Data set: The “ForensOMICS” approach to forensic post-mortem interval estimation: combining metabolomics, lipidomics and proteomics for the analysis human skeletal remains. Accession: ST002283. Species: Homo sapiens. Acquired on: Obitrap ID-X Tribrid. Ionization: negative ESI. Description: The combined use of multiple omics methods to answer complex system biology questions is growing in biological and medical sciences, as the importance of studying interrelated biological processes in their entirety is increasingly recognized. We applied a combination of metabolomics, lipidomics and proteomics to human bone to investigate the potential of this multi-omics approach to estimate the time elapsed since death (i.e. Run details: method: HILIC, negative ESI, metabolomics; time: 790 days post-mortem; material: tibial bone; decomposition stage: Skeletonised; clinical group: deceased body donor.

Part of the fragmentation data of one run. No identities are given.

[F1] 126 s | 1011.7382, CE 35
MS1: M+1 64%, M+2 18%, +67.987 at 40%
(253.986 6) | (299.258 100) | (303.231 6) | (319.226 8) | (321.241 11) | (367.245 27) | (388.189 6) | (583.159 6) | (621.504 56) | (689.492 7)

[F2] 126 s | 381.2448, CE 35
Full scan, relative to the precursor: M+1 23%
(80.916 8) | (96.959 6) | (133.099 4) | (233.295 4) | (234.207 4) | (245.117 17) | (253.090 5) | (267.105 5) | (366.247 4) | (381.245 100)

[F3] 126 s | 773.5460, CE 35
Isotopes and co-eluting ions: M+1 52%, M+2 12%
(205.158 1) | (299.257 6) | (367.244 3) | (457.248 1) | (473.280 100) | (621.504 1)

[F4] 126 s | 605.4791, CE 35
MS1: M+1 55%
(100.933 5) | (167.132 3) | (251.239 4) | (299.258 3) | (305.214 100) | (379.320 4)

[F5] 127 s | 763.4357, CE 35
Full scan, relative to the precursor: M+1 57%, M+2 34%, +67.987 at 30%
(299.257 70) | (319.224 33) | (357.217 12) | (441.188 61) | (461.154 21) | (463.170 25) | (563.642 12) | (627.519 66) | (717.568 33) | (763.436 100)

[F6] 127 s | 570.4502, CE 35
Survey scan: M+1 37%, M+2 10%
(269.173 1) | (270.185 100) | (299.258 5)

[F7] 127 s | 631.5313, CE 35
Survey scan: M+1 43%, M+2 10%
(281.247 1) | (299.258 100)

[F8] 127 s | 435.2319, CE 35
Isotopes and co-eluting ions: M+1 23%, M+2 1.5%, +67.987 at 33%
(96.960 2) | (112.985 35) | (281.249 1) | (282.993 2) | (297.242 1) | (299.258 100) | (319.224 5) | (321.240 5) | (367.245 74) | (394.738 1)

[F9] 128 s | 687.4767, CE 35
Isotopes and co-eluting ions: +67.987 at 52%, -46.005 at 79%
(100.933 59) | (113.060 74) | (158.975 56) | (297.241 99) | (299.257 100) | (327.826 42) | (365.229 64) | (367.245 58) | (513.724 54) | (641.423 48)

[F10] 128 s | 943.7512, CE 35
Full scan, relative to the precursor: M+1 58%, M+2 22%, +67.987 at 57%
(259.929 5) | (299.257 100) | (319.224 8) | (321.241 9) | (390.454 5) | (463.926 5) | (498.814 5) | (542.350 5) | (584.667 5) | (621.504 82)

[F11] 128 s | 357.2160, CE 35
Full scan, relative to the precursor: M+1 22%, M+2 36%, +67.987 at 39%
(61.949 6) | (61.988 10) | (147.164 6) | (253.859 6) | (299.258 49) | (311.258 6) | (357.216 100)

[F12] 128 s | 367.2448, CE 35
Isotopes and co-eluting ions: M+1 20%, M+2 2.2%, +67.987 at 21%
(141.128 1) | (253.252 1) | (281.247 2) | (299.258 100) | (319.224 3) | (321.240 3) | (367.245 35)

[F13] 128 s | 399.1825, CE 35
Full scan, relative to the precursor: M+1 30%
(99.925 15) | (100.933 17) | (115.920 12) | (116.928 49) | (282.054 7) | (337.182 6) | (375.700 6) | (381.172 22) | (395.152 6) | (399.183 100)

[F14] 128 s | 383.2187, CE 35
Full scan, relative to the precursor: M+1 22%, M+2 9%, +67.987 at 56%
(68.995 21) | (84.009 19) | (110.913 7) | (112.985 54) | (188.871 7) | (246.120 10) | (280.957 7) | (299.259 7) | (300.261 100) | (355.710 8)

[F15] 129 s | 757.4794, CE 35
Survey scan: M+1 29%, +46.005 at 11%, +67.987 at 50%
(283.109 100) | (292.260 8) | (295.689 8) | (299.258 59) | (300.261 40) | (303.991 8) | (367.244 27) | (368.249 40) | (489.275 38) | (622.508 23)

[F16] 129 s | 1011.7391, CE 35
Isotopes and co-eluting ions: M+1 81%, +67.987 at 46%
(121.158 10) | (127.989 13) | (167.124 14) | (214.106 16) | (221.824 14) | (299.257 100) | (367.244 67) | (372.271 20) | (621.504 52) | (765.084 18)

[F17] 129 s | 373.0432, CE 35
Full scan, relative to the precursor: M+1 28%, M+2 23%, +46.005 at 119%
(64.987 23) | (73.945 21) | (121.889 20) | (225.007 45) | (267.735 24) | (299.258 42) | (357.012 100) | (357.238 21)

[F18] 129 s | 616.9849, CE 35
(84.990 37) | (294.127 9) | (319.228 12) | (375.237 14) | (458.077 9) | (462.284 11) | (480.295 100) | (481.298 25) | (554.309 10) | (570.345 54)

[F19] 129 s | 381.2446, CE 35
(66.091 11) | (92.047 13) | (162.977 12) | (245.117 95) | (290.240 11) | (381.245 100)

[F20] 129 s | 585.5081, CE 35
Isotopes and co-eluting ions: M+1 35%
(83.865 16) | (85.011 18) | (206.808 16) | (268.278 18) | (270.852 17) | (285.242 100) | (299.257 17) | (336.366 16) | (361.109 16) | (582.925 16)

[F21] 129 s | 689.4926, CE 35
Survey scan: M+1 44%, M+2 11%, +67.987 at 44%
(198.825 2) | (299.257 100) | (319.224 6) | (321.239 5) | (367.245 58) | (400.233 3) | (553.335 3) | (609.417 3) | (621.505 37) | (650.960 2)

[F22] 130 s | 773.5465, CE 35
(100.933 14) | (115.920 8) | (299.257 41) | (312.287 8) | (367.244 18) | (463.284 10) | (473.281 100) | (621.506 12) | (623.405 8) | (727.477 12)

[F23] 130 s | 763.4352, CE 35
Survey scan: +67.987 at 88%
(262.215 25) | (299.257 45) | (304.816 24) | (397.182 24) | (441.188 44) | (513.167 26) | (627.518 78) | (651.488 27) | (717.565 59) | (763.436 100)

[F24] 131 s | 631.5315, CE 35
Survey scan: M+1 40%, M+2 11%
(297.242 1) | (299.258 100)

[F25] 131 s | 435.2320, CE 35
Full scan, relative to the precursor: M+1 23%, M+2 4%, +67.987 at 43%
(112.985 29) | (124.054 2) | (165.040 8) | (167.037 3) | (174.178 2) | (194.994 2) | (299.258 100) | (319.225 3) | (321.240 4) | (367.245 69)

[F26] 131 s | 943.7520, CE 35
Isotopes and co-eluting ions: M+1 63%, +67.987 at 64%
(268.920 60) | (299.257 100) | (327.756 58) | (385.654 65) | (541.612 60) | (553.500 61) | (621.507 75) | (648.821 77) | (824.552 63) | (928.414 69)

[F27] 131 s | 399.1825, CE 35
(100.933 22) | (116.928 46) | (145.115 20) | (151.845 18) | (282.172 19) | (312.217 17) | (358.963 18) | (378.062 22) | (399.183 100)

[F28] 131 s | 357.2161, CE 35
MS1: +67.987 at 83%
(81.020 29) | (95.057 29) | (123.986 33) | (134.982 29) | (198.181 26) | (265.917 34) | (276.908 29) | (287.101 31) | (299.258 39) | (357.216 100)

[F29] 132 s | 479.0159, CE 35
(75.973 81) | (77.964 86) | (111.127 83) | (114.077 94) | (169.129 100) | (245.947 86) | (333.737 87)

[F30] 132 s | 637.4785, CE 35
(188.229 28) | (255.232 70) | (266.161 29) | (299.257 100) | (324.017 30) | (380.370 27) | (392.294 26) | (436.661 30) | (521.100 33)

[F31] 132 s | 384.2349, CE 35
(84.008 48) | (91.913 40) | (112.985 100) | (127.038 45) | (137.857 40) | (172.831 45) | (209.781 46) | (211.848 48)

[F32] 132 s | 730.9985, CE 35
(134.988 100) | (193.167 21) | (290.717 19) | (346.269 18) | (462.288 58) | (552.338 49) | (594.387 38) | (616.728 18) | (650.733 19) | (684.436 53)

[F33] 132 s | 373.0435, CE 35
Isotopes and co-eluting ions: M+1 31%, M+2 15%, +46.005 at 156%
(91.021 30) | (110.915 24) | (137.132 23) | (138.845 22) | (208.976 30) | (225.007 38) | (329.326 27) | (357.013 100) | (373.044 30)

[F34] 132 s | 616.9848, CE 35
(84.990 20) | (258.781 8) | (266.024 7) | (324.001 9) | (375.238 8) | (462.285 12) | (480.295 100) | (481.296 22) | (570.344 26) | (571.349 14)

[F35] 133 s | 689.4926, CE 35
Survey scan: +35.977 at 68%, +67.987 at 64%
(163.965 52) | (281.323 48) | (299.258 100) | (324.377 42) | (367.245 62) | (379.213 48) | (383.692 49) | (495.708 53) | (553.336 90) | (650.220 48)

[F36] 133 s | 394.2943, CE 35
(71.010 75) | (211.000 77) | (352.142 75) | (372.361 100)

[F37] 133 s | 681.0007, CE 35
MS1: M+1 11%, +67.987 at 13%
(84.990 100) | (101.949 8) | (147.064 8) | (170.990 21) | (190.149 8) | (199.907 7) | (237.000 7)

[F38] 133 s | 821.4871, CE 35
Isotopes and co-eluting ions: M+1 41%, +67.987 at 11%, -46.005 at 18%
(110.918 19) | (113.060 100) | (118.912 20) | (123.041 21) | (134.159 24) | (158.157 22) | (179.055 46) | (209.929 27) | (608.709 31) | (626.029 35)

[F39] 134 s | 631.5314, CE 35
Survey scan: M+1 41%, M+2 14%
(80.951 2) | (101.071 2) | (108.031 3) | (127.030 3) | (214.151 3) | (217.938 3) | (299.257 100) | (384.696 4) | (470.707 3) | (482.360 3)

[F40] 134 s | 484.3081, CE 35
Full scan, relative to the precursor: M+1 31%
(143.898 7) | (151.051 7) | (185.851 7) | (295.940 7) | (299.258 100)

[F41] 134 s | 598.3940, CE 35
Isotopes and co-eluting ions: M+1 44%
(89.104 9) | (103.110 9) | (128.992 8) | (249.957 8) | (262.297 8) | (299.258 100) | (307.115 8) | (357.064 8) | (574.037 9) | (581.505 8)

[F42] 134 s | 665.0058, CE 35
(103.068 80) | (211.884 81) | (219.816 87) | (356.226 93) | (406.005 80) | (406.035 90) | (655.042 100)

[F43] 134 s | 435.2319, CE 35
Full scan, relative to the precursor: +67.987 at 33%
(101.968 18) | (112.985 49) | (114.852 19) | (152.995 22) | (234.075 19) | (299.258 100) | (334.803 19) | (351.657 18) | (367.245 70) | (373.225 19)

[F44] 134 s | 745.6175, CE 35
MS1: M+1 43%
(107.079 6) | (114.093 7) | (161.016 8) | (182.129 8) | (198.790 10) | (257.246 9) | (275.245 10) | (299.258 100) | (311.298 9) | (370.260 10)

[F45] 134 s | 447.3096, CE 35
(112.985 23) | (146.961 27) | (173.094 12) | (174.955 100) | (213.091 13) | (225.006 12) | (242.942 32) | (287.776 12) | (385.310 32) | (447.310 82)

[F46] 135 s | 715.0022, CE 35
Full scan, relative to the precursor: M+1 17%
(111.109 33) | (112.985 42) | (130.028 34) | (134.987 100) | (147.834 31) | (260.790 34) | (347.710 35) | (410.042 39) | (412.381 35) | (523.976 42)

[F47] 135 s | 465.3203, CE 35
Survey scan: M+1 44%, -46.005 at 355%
(74.007 39) | (101.061 36) | (102.957 35) | (137.023 72) | (260.872 35) | (349.347 38) | (403.319 100) | (421.332 49) | (430.445 33) | (465.321 39)

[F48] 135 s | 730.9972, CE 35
(100.934 10) | (134.988 100) | (220.988 15) | (254.917 14) | (260.900 10) | (462.288 31) | (552.335 17) | (594.386 24) | (596.461 11) | (684.436 31)

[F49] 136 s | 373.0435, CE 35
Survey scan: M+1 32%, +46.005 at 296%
(62.003 46) | (88.067 50) | (112.985 48) | (121.087 48) | (174.955 81) | (196.008 44) | (226.245 44) | (298.355 48) | (341.889 57) | (357.012 100)

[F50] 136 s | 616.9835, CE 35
(86.021 13) | (246.283 13) | (375.237 20) | (424.194 13) | (462.284 21) | (480.296 100) | (481.300 43) | (554.316 18) | (570.345 78) | (571.347 30)

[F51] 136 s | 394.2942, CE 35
(135.910 82) | (137.081 92) | (177.139 85) | (270.769 79) | (384.323 100)

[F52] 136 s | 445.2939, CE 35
(68.995 31) | (112.985 100) | (115.153 5) | (367.071 6) | (383.293 13) | (401.304 11) | (401.336 8) | (445.293 11)

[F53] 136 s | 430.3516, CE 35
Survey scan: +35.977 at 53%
(71.699 13) | (147.268 14) | (147.286 14) | (147.295 22) | (147.304 22) | (147.313 49) | (147.323 20) | (147.332 20) | (150.871 14) | (173.405 100)

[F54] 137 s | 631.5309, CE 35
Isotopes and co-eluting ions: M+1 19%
(103.992 13) | (132.032 12) | (233.959 13) | (299.257 100) | (309.309 13) | (358.184 14) | (384.466 14) | (489.574 14) | (513.251 14) | (603.000 12)

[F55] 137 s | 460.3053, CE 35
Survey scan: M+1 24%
(115.023 74) | (141.817 75) | (144.966 78) | (282.206 84) | (341.314 77) | (415.323 100)

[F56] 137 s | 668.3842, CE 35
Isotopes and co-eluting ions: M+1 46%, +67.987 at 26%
(91.872 14) | (92.005 13) | (158.943 14) | (220.950 16) | (266.912 13) | (535.119 14) | (547.617 16) | (622.378 100)

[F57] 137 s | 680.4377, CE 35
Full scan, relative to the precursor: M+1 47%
(96.959 9) | (135.103 7) | (182.103 7) | (222.071 7) | (253.012 7) | (386.967 7) | (605.506 9) | (649.882 9) | (680.440 100)

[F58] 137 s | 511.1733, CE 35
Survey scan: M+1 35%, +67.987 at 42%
(99.909 17) | (102.956 46) | (259.835 17) | (315.060 26) | (333.072 100) | (465.169 60)

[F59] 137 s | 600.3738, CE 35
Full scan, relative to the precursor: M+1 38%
(92.000 72) | (217.833 100) | (315.018 77) | (439.002 81) | (451.704 79) | (464.274 86) | (491.330 82) | (573.510 84)

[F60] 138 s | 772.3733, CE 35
(115.920 45) | (158.975 86) | (163.052 45) | (302.862 50) | (491.517 51) | (545.647 48) | (594.382 100) | (619.171 51) | (625.009 55) | (726.479 58)

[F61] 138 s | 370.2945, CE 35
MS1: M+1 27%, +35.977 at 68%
(74.024 28) | (111.150 33) | (112.985 47) | (203.768 25) | (227.221 30) | (227.785 25) | (231.283 28) | (308.294 27) | (365.256 31) | (370.294 100)

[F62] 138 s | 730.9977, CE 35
(100.934 24) | (134.988 100) | (254.917 24) | (319.278 22) | (384.394 21) | (407.782 21) | (462.288 37) | (552.335 28) | (594.384 26) | (684.436 30)

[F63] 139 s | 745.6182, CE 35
(116.130 30) | (153.016 29) | (219.122 31) | (231.253 31) | (251.007 35) | (267.293 39) | (299.257 100) | (356.196 36) | (434.223 33) | (489.365 35)

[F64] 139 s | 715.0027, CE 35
(91.101 82) | (112.986 95) | (276.260 85) | (365.761 86) | (410.867 91) | (527.695 91) | (536.879 85) | (590.102 100) | (700.305 94)

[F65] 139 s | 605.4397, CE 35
(100.933 64) | (112.985 39) | (115.920 31) | (123.101 22) | (158.974 74) | (289.257 23) | (290.908 24) | (311.221 74) | (435.442 25) | (605.440 100)

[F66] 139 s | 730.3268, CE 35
(131.994 35) | (156.944 30) | (462.287 59) | (552.339 100) | (566.396 33) | (594.381 58) | (652.782 31) | (684.433 71)

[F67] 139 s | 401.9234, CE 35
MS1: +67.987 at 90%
(74.049 43) | (112.984 47) | (129.975 100) | (198.031 43) | (251.112 41) | (251.837 41) | (258.106 38) | (295.165 42) | (321.689 41) | (395.882 41)

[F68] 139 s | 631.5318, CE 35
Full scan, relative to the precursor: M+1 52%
(96.960 10) | (180.943 9) | (180.952 9) | (299.258 100) | (383.267 9) | (408.026 10) | (548.705 11)

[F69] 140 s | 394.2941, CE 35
(153.872 71) | (174.094 71) | (314.777 76) | (342.756 100)

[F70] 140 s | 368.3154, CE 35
(121.077 11) | (143.916 10) | (181.034 16) | (199.044 28) | (224.076 60) | (268.066 19) | (296.097 33) | (298.765 11) | (324.092 100) | (368.315 24)

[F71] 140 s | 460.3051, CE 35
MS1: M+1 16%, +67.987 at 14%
(79.770 11) | (92.973 11) | (95.445 13) | (99.763 11) | (118.479 10) | (119.324 13) | (173.403 100) | (173.413 39) | (225.685 12) | (449.476 12)

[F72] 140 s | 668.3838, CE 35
(84.905 22) | (129.108 21) | (156.199 24) | (252.194 19) | (365.289 20) | (622.380 100)

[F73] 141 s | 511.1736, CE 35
(80.989 15) | (102.956 43) | (235.081 15) | (315.061 27) | (333.072 100) | (398.165 18) | (465.169 91)

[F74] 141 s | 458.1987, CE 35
(78.870 13) | (100.933 100) | (115.920 44) | (135.117 14) | (142.878 14) | (158.975 94) | (186.983 14)

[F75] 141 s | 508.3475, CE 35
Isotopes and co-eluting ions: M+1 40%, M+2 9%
(90.968 19) | (152.812 22) | (165.040 40) | (223.027 63) | (225.024 30) | (300.783 22) | (301.090 20) | (304.912 42) | (438.204 24) | (449.313 100)

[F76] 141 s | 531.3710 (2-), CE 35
(173.402 100) | (173.412 57) | (203.195 16) | (233.760 18) | (247.854 16) | (251.344 16) | (333.524 18) | (440.658 23) | (509.575 18) | (737.679 17)

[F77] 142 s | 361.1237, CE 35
(61.988 100) | (64.069 7) | (92.991 6) | (111.840 6) | (147.186 7) | (157.960 8) | (172.903 7) | (208.053 9) | (287.303 7)

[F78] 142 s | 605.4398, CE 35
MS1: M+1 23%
(100.933 32) | (102.089 20) | (112.985 23) | (115.920 30) | (158.880 23) | (158.974 24) | (311.221 100) | (390.195 16) | (502.108 17) | (605.440 91)

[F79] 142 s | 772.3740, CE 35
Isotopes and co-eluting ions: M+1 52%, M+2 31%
(88.860 23) | (100.933 55) | (115.920 32) | (158.975 72) | (262.797 37) | (275.093 38) | (462.286 57) | (475.167 44) | (594.382 100) | (746.228 45)

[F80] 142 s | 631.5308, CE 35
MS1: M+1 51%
(84.915 15) | (130.002 14) | (136.983 14) | (250.273 18) | (299.258 100) | (455.225 17)

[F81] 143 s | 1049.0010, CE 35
(142.834 43) | (234.296 52) | (262.030 53) | (300.128 62) | (420.337 56) | (1049.000 100)

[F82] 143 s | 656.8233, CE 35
(91.021 51) | (98.038 52) | (127.143 49) | (157.027 51) | (223.027 78) | (248.899 100) | (316.885 56) | (438.257 68) | (599.424 53) | (622.601 50)

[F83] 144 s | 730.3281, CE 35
(100.934 49) | (158.975 30) | (207.199 24) | (350.158 25) | (462.287 53) | (552.338 59) | (592.852 30) | (594.385 35) | (612.746 28) | (684.436 100)

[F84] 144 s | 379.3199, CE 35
(74.069 6) | (146.960 49) | (174.955 100) | (177.163 6) | (187.226 8) | (242.943 11) | (259.820 7) | (318.359 7) | (361.310 13) | (379.320 41)

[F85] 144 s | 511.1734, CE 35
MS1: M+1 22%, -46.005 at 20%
(102.956 43) | (112.985 16) | (132.021 14) | (163.886 15) | (173.084 14) | (315.061 32) | (318.026 14) | (333.072 100) | (390.775 14) | (465.169 85)

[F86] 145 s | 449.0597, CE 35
(125.085 27) | (176.901 42) | (210.881 28) | (222.994 26) | (225.007 100) | (227.004 87) | (244.887 66) | (325.012 31) | (403.305 40)

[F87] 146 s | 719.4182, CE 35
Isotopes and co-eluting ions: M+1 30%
(133.875 69) | (174.956 100) | (187.024 64) | (273.324 68) | (385.025 68) | (461.903 67) | (536.406 80)

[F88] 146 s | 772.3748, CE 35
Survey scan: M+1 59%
(100.933 66) | (158.975 91) | (336.130 35) | (433.197 28) | (462.285 87) | (594.382 100) | (629.827 26) | (645.686 26) | (700.975 26) | (726.477 73)

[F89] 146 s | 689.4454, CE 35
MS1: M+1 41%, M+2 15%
(113.060 100) | (146.046 12) | (221.884 10) | (277.127 62) | (304.896 11) | (373.378 11) | (553.333 16) | (643.390 17) | (653.405 19)

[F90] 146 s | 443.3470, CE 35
(102.056 42) | (102.956 100) | (110.975 44) | (112.985 42) | (114.046 34) | (135.045 42) | (143.961 39) | (185.986 40) | (238.931 46) | (353.661 36)

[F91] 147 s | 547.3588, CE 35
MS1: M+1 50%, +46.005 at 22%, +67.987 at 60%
(111.874 17) | (113.060 100) | (246.094 18) | (484.025 19) | (547.361 71)

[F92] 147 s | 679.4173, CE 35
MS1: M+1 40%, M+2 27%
(113.060 20) | (157.013 12) | (169.911 12) | (170.805 12) | (277.126 14) | (394.173 14) | (569.936 11) | (679.417 100)

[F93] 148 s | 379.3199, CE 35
(146.960 39) | (174.955 100) | (192.239 5) | (242.942 16) | (361.309 8) | (379.320 29)

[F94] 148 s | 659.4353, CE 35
(113.060 59) | (210.958 4) | (247.117 17) | (375.237 9) | (376.239 15) | (462.286 6) | (463.288 13) | (480.295 31) | (481.298 100) | (613.394 69)

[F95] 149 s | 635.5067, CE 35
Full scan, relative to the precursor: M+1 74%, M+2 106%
(89.077 14) | (149.042 15) | (299.911 18) | (303.231 100)

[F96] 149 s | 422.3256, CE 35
(75.095 18) | (89.024 22) | (112.841 19) | (136.975 20) | (225.999 31) | (244.009 100) | (271.066 20) | (337.387 18) | (350.685 19) | (376.104 33)

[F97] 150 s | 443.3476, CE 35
(68.998 30) | (90.007 33) | (98.857 33) | (102.956 100) | (113.004 34) | (160.107 32) | (238.930 43) | (336.739 34)

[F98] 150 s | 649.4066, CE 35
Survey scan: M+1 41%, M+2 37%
(94.036 18) | (108.000 16) | (217.848 20) | (322.827 19) | (458.387 18) | (544.396 20) | (649.408 100)

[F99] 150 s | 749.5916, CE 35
(133.067 39) | (249.131 41) | (303.230 100) | (331.148 51) | (648.245 49) | (703.468 60)

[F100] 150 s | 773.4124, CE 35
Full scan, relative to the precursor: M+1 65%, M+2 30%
(100.933 88) | (115.920 47) | (143.837 19) | (158.975 100) | (462.283 24) | (463.285 33) | (486.777 21) | (558.907 19) | (595.381 35) | (727.478 37)
